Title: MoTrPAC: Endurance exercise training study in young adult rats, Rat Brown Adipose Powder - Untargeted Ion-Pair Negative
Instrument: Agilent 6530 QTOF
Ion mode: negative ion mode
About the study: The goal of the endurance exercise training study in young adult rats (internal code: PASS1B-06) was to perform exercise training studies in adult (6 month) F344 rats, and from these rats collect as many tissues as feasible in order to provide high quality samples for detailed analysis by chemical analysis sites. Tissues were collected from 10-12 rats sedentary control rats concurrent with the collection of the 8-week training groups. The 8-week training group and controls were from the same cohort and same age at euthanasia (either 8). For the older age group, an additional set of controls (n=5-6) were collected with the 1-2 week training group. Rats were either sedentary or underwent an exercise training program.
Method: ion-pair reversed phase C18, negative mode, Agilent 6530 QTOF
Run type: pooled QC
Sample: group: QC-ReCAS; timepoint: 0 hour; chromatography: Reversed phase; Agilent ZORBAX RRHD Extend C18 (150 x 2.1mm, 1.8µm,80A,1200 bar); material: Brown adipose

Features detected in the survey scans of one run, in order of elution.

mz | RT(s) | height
250.972 | 125 | 3.8e3
640.970 | 125 | 3.7e3
532.923 | 125 | 3.7e3
490.965 | 125 | 3.3e3
662.986 | 125 | 2.8e3
554.872 | 125 | 2.4e3
293.021 | 125 | 2.4e3
734.929 | 125 | 2.3e3
710.878 | 125 | 2.1e3
368.922 | 125 | 2.1e3
778.986 | 125 | 1.9e3
621.001 | 126 | 6.9e3
574.953 | 126 | 5.3e3
387.027 | 126 | 4.9e3
703.004 | 126 | 3.6e3
632.956 | 126 | 3.5e3
796.961 | 126 | 3.0e3
740.945 | 126 | 2.2e3
802.979 | 126 | 2.2e3
218.007 | 126 | 2.0e3
530.906 | 126 | 1.7e3
508.937 | 126 | 1.7e3
564.986 | 127 | 2.5e3
477.978 | 127 | 1.8e3
378.010 | 129 | 2.8e3
296.007 | 129 | 1.9e3
678.024 | 129 | 1.7e3
338.056 | 130 | 7.1e3
420.059 | 130 | 5.5e3
356.029 | 130 | 3.6e3
442.041 | 130 | 3.0e3
360.038 | 130 | 2.4e3
513.114 | 130 | 2.4e3
438.032 | 130 | 2.1e3
524.044 | 130 | 2.0e3
451.081 | 130 | 2.0e3
553.064 | 130 | 1.7e3
496.044 | 130 | 1.7e3
579.154 | 130 | 1.7e3
262.070 | 131 | 4.8e3
460.013 | 131 | 2.3e3
448.055 | 131 | 2.0e3
449.080 | 131 | 1.8e3
459.116 | 132 | 4.6e3
568.224 | 132 | 3.4e3
392.152 | 132 | 2.6e3
473.062 | 132 | 2.5e3
284.051 | 132 | 2.2e3
344.072 | 132 | 2.1e3
512.225 | 132 | 2.0e3
202.048 | 132 | 1.9e3
673.112 | 132 | 1.9e3
607.073 | 132 | 1.7e3
409.130 | 133 | 6.6e3
415.148 | 133 | 5.8e3
491.133 | 133 | 5.4e3
283.164 | 133 | 5.4e3
339.164 | 133 | 5.2e3
189.097 | 133 | 5.0e3
486.222 | 133 | 4.8e3
497.151 | 133 | 4.1e3
480.203 | 133 | 4.0e3
530.184 | 133 | 3.7e3
536.204 | 133 | 3.5e3
405.105 | 133 | 3.1e3
354.083 | 133 | 3.1e3
562.205 | 133 | 3.0e3
427.102 | 133 | 2.8e3
612.190 | 133 | 2.7e3
417.062 | 133 | 2.4e3
492.241 | 133 | 2.3e3
573.136 | 133 | 2.2e3
384.134 | 133 | 2.2e3
644.209 | 133 | 2.2e3
342.174 | 133 | 2.1e3
555.066 | 133 | 1.8e3
340.163 | 133 | 1.8e3
304.102 | 134 | 3.7e3
580.163 | 134 | 3.0e3
215.065 | 134 | 2.6e3
361.140 | 134 | 2.3e3
518.247 | 134 | 2.3e3
509.104 | 134 | 2.2e3
548.152 | 134 | 2.1e3
360.134 | 134 | 1.9e3
421.166 | 134 | 1.8e3
586.183 | 134 | 1.8e3
468.139 | 134 | 1.7e3
517.026 | 134 | 1.7e3
398.061 | 135 | 2.1e3
386.107 | 135 | 1.8e3
325.042 | 136 | 3.5e3
326.988 | 137 | 3.0e3
502.059 | 137 | 2.5e3
436.079 | 137 | 2.2e3
539.000 | 138 | 4.6e3
562.989 | 138 | 2.6e3
574.954 | 138 | 2.3e3
430.973 | 138 | 2.2e3
582.008 | 139 | 1.9e3
658.942 | 139 | 1.7e3
498.982 | 139 | 1.7e3
616.090 | 140 | 2.8e3
703.024 | 140 | 1.7e3
552.059 | 141 | 5.6e3
528.069 | 141 | 4.0e3
506.023 | 141 | 2.2e3
412.067 | 141 | 2.0e3
623.133 | 142 | 5.2e3
446.066 | 142 | 3.2e3
312.069 | 142 | 2.5e3
467.142 | 142 | 2.5e3
674.131 | 142 | 1.9e3
717.090 | 142 | 1.8e3
367.974 | 142 | 1.8e3
382.118 | 142 | 1.7e3
527.071 | 142 | 1.7e3
118.928 | 143 | 3.9e3
594.133 | 143 | 3.4e3
611.178 | 143 | 3.3e3
606.270 | 143 | 3.2e3
700.226 | 143 | 3.2e3
610.072 | 143 | 2.8e3
517.138 | 143 | 2.7e3
110.025 | 143 | 2.6e3
770.189 | 143 | 2.5e3
362.000 | 143 | 2.4e3
435.036 | 143 | 2.4e3
199.851 | 143 | 2.4e3
588.210 | 143 | 2.2e3
566.009 | 143 | 2.2e3
676.135 | 143 | 2.1e3
288.181 | 143 | 2.1e3
131.945 | 143 | 2.0e3
549.145 | 143 | 2.0e3
536.058 | 143 | 1.9e3
564.019 | 143 | 1.9e3
544.133 | 143 | 1.9e3
752.218 | 143 | 1.8e3
377.122 | 144 | 7.3e3
388.052 | 144 | 7.2e3
594.230 | 144 | 6.9e3
524.265 | 144 | 6.6e3
136.107 | 144 | 6.4e3
218.111 | 144 | 5.9e3
530.196 | 144 | 5.7e3
423.083 | 144 | 5.7e3
612.202 | 144 | 5.5e3
595.338 | 144 | 5.3e3
536.219 | 144 | 5.2e3
454.216 | 144 | 4.5e3
383.142 | 144 | 4.4e3
665.303 | 144 | 4.3e3
618.221 | 144 | 4.3e3
417.066 | 144 | 4.3e3
576.160 | 144 | 4.3e3
549.216 | 144 | 4.2e3
676.234 | 144 | 4.2e3
583.300 | 144 | 4.1e3
682.253 | 144 | 4.1e3
547.149 | 144 | 4.1e3
689.295 | 144 | 3.8e3
448.191 | 144 | 3.7e3
677.342 | 144 | 3.6e3
570.144 | 144 | 3.6e3
699.116 | 144 | 3.5e3
464.036 | 144 | 3.5e3
505.086 | 144 | 3.4e3
607.290 | 144 | 3.4e3
535.107 | 144 | 3.3e3
683.272 | 144 | 3.2e3
629.152 | 144 | 3.1e3
246.029 | 144 | 3.1e3
747.307 | 144 | 3.0e3
390.049 | 144 | 3.0e3
688.183 | 144 | 3.0e3
601.266 | 144 | 3.0e3
742.397 | 144 | 3.0e3
776.208 | 144 | 2.9e3
588.113 | 144 | 2.9e3
308.047 | 144 | 2.8e3
771.298 | 144 | 2.7e3
625.130 | 144 | 2.6e3
429.101 | 144 | 2.6e3
582.179 | 144 | 2.5e3
476.075 | 144 | 2.4e3
688.273 | 144 | 2.3e3
847.283 | 144 | 2.3e3
696.204 | 144 | 2.3e3
681.139 | 144 | 2.3e3
466.035 | 144 | 2.3e3
729.237 | 144 | 2.1e3
446.171 | 144 | 2.0e3
702.292 | 144 | 2.0e3
462.135 | 144 | 2.0e3
289.080 | 144 | 2.0e3
453.086 | 144 | 2.0e3
670.215 | 144 | 2.0e3
670.117 | 144 | 1.9e3
456.212 | 144 | 1.9e3
